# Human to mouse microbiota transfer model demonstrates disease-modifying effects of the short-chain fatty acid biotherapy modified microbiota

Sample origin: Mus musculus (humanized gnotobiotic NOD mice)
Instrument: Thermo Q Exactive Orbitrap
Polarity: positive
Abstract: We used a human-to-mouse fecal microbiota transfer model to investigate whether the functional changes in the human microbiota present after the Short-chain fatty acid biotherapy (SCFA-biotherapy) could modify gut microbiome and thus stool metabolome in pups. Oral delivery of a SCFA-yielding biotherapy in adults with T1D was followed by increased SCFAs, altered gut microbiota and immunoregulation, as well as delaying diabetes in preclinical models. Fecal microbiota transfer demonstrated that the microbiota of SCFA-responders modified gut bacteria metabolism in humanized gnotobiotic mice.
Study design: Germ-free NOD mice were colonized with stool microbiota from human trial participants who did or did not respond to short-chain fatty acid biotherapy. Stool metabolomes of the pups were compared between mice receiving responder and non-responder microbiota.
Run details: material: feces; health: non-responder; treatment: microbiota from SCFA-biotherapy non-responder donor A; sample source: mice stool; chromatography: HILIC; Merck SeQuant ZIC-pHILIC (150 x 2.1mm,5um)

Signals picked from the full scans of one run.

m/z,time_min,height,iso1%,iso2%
880.3845,4.15,8.9e5,-,-
482.3605,4.16,2.2e6,-,-
109.1015,4.16,1.4e6,-,-
564.3591,4.16,1.2e6,-,-
123.1171,4.16,1.0e6,-,-
494.3541,4.16,9.1e5,-,-
422.3096,4.18,4.0e6,-,-
482.3249,4.18,3.5e6,-,-
442.2053,4.18,2.5e6,-,-
210.1130,4.18,2.4e6,-,-
519.2826,4.18,1.1e6,-,-
424.3666,4.18,8.9e5,-,-
531.3128,4.19,3.2e6,-,-
325.1763,4.19,1.2e6,-,-
309.1603,4.19,8.8e5,-,-
476.3080,4.21,1.7e6,-,-
295.1909,4.21,1.3e6,-,-
519.3286,4.21,1.0e6,-,-
446.2291,4.21,9.4e5,-,-
337.2377,4.22,1.9e6,-,-
357.2639,4.22,1.6e6,-,-
355.2484,4.22,1.4e6,-,-
265.2535,4.22,1.3e6,-,-
573.2948,4.22,1.3e6,-,-
467.3040,4.22,1.3e6,-,-
639.3025,4.22,1.0e6,-,-
406.2338,4.22,9.9e5,-,-
121.1015,4.22,9.0e5,-,-
346.2588,4.24,2.9e6,27,-
489.3575,4.24,1.3e6,-,-
325.2742,4.24,1.2e6,-,-
491.3357,4.24,1.2e6,-,-
430.2793,4.24,9.2e5,-,-
411.1925,4.25,3.4e6,-,-
567.3192,4.25,1.6e6,-,-
544.3420,4.25,1.5e6,-,-
575.3086,4.25,1.4e6,-,-
377.2319,4.25,1.3e6,-,-
469.3327,4.25,1.1e6,-,-
523.3605,4.27,4.0e6,-,-
652.3644,4.27,2.5e6,-,-
376.2234,4.27,2.0e6,-,-
468.2475,4.27,1.0e6,-,-
760.5845,4.27,9.5e5,-,-
700.3369,4.27,9.2e5,-,-
221.1541,4.27,9.1e5,-,-
231.1385,4.27,8.7e5,-,-
339.2532,4.28,2.3e6,-,-
462.2630,4.28,1.9e6,-,-
205.1011,4.28,1.5e6,-,-
680.4256,4.28,9.7e5,-,-
680.5186,4.30,2.6e6,-,-
422.3282,4.30,1.6e6,-,-
585.3308,4.30,1.1e6,-,-
542.3272,4.30,9.1e5,-,-
596.3427,4.31,1.6e6,-,-
335.1636,4.33,3.4e6,-,-
498.3461,4.33,2.5e6,-,-
177.0554,4.33,1.5e6,-,-
499.2913,4.33,1.4e6,-,-
432.2812,4.33,1.1e6,-,-
474.3649,4.33,8.7e5,-,-
615.3159,4.34,1.1e6,-,-
362.1635,4.36,1.9e6,-,-
330.2396,4.36,1.2e6,-,-
149.1329,4.37,1.1e6,-,-
481.3505,4.37,1.1e6,-,-
195.1386,4.39,1.2e6,-,-
410.2550,4.39,1.2e6,-,-
347.1720,4.39,8.9e5,-,-
475.3782,4.40,1.2e6,-,-
551.3460,4.40,1.1e6,-,-
532.3152,4.40,1.1e6,-,-
1031.5910,4.40,1.0e6,-,-
624.4489,4.42,1.7e6,-,-
335.2222,4.42,1.3e6,-,-
348.1469,4.42,1.2e6,-,-
498.2879,4.43,4.3e6,-,-
423.3624,4.43,2.7e6,-,-
351.2164,4.43,1.1e6,-,-
614.2321,4.43,1.1e6,-,-
180.1023,4.45,2.2e6,-,-
536.3269,4.45,1.2e6,-,-
426.3575,4.46,1.0e6,-,-
439.3575,4.48,3.4e6,-,-
503.3374,4.48,2.0e6,-,-
407.2023,4.48,1.8e6,-,-
191.0854,4.48,1.8e6,-,-
427.2657,4.48,1.5e6,-,-
485.3268,4.48,1.4e6,-,-
373.2583,4.48,1.2e6,-,-
402.2031,4.48,1.1e6,-,-
479.2962,4.48,9.1e5,-,-
473.3631,4.49,2.3e6,-,-
491.3737,4.49,1.6e6,-,-
465.3194,4.49,1.1e6,-,-
321.1480,4.51,3.8e6,-,-
458.3714,4.51,2.3e6,-,-
494.3236,4.51,2.2e6,-,-
499.2918,4.51,1.8e6,-,-
361.2951,4.51,1.3e6,-,-
600.3197,4.51,1.1e6,-,-
608.3876,4.51,9.7e5,-,-
605.3148,4.51,9.4e5,-,-
191.1073,4.51,8.6e5,-,-
455.2977,4.52,4.2e6,-,-
342.2399,4.52,1.0e6,-,-
222.0766,4.52,9.5e5,-,-
483.3297,4.52,8.6e5,-,-
449.2852,4.54,1.0e6,-,-
253.0711,4.54,9.4e5,-,-
1032.5954,4.54,8.8e5,-,-
455.3506,4.56,2.9e6,-,-
325.1543,4.56,1.2e6,-,-
344.2276,4.56,1.2e6,-,-
333.2064,4.56,1.1e6,-,-
306.1342,4.57,2.0e6,-,-
375.2743,4.57,1.6e6,-,-
353.2328,4.57,1.6e6,-,-
943.5275,4.57,1.4e6,-,-
300.1821,4.57,1.3e6,-,-
289.2380,4.57,9.7e5,-,-
265.0976,4.57,9.6e5,-,-
114.0915,4.59,2.4e6,-,-
331.2482,4.59,1.3e6,-,-
378.1562,4.59,1.2e6,-,-
346.1314,4.59,9.7e5,-,-
428.2654,4.60,3.9e6,-,-
283.1758,4.60,1.9e6,-,-
371.2424,4.60,1.2e6,-,-
432.2820,4.60,1.1e6,-,-
309.1600,4.60,1.0e6,-,-
244.2019,4.60,1.0e6,-,-
362.2083,4.60,9.9e5,-,-
416.1703,4.62,3.7e6,36,-
231.1707,4.62,3.2e6,-,-
444.2960,4.62,1.7e6,-,-
662.3765,4.62,1.1e6,-,-
530.2856,4.62,9.9e5,-,-
227.1284,4.62,9.7e5,-,-
1031.5922,4.62,9.0e5,-,-
442.2832,4.63,2.3e6,-,-
272.1132,4.63,1.7e6,-,-
955.5687,4.63,1.2e6,-,-
255.0869,4.63,1.0e6,-,-
334.1291,4.63,9.9e5,-,-
167.1070,4.63,8.7e5,-,-
561.3288,4.65,1.5e6,-,-
437.3025,4.65,1.5e6,-,-
377.2903,4.65,1.4e6,-,-
429.2686,4.65,1.2e6,-,-
328.2220,4.65,1.0e6,-,-
362.1241,4.65,8.9e5,-,-
389.1716,4.65,8.6e5,-,-
448.2804,4.66,2.7e6,-,-
599.4020,4.66,1.2e6,-,-
521.3003,4.66,1.0e6,-,-
390.2857,4.66,8.6e5,-,-
621.3140,4.68,3.8e6,40,-
607.3142,4.68,3.5e6,45,-
349.2589,4.68,2.4e6,-,-
532.2962,4.68,2.3e6,-,-
450.2971,4.68,2.2e6,-,-
430.2794,4.68,1.3e6,-,-
511.2564,4.68,1.1e6,-,-
302.2083,4.68,1.0e6,-,-
337.2133,4.68,9.7e5,-,-
406.2336,4.68,9.3e5,-,-
432.2133,4.68,9.2e5,-,-
468.3079,4.69,3.9e6,-,-
603.3032,4.69,3.9e6,41,-
609.3282,4.69,3.8e6,-,-
541.2658,4.69,3.7e6,-,-
311.2221,4.69,3.4e6,-,-
460.2918,4.69,2.9e6,-,-
446.2757,4.69,2.2e6,-,-
650.3396,4.69,1.5e6,-,-
388.1875,4.69,1.5e6,-,-
137.0964,4.69,1.4e6,-,-
310.2103,4.69,1.3e6,-,-
386.2536,4.69,1.3e6,-,-
404.2642,4.69,1.3e6,-,-
334.1778,4.69,1.2e6,-,-
239.1641,4.69,1.2e6,-,-
407.2390,4.69,1.1e6,-,-
387.2376,4.69,1.1e6,-,-
322.1772,4.69,1.0e6,-,-
611.2674,4.69,1.0e6,-,-
361.2214,4.69,1.0e6,-,-
704.3570,4.69,1.0e6,-,-
312.1440,4.69,1.0e6,-,-
414.2518,4.69,9.2e5,-,-
413.2523,4.69,8.6e5,-,-
364.2701,4.71,3.3e6,-,-
412.2419,4.71,2.0e6,-,-
492.2348,4.71,1.7e6,-,-
410.2260,4.71,1.4e6,-,-
384.2391,4.71,1.1e6,-,-
249.1855,4.71,1.1e6,-,-
734.3764,4.71,9.9e5,-,-
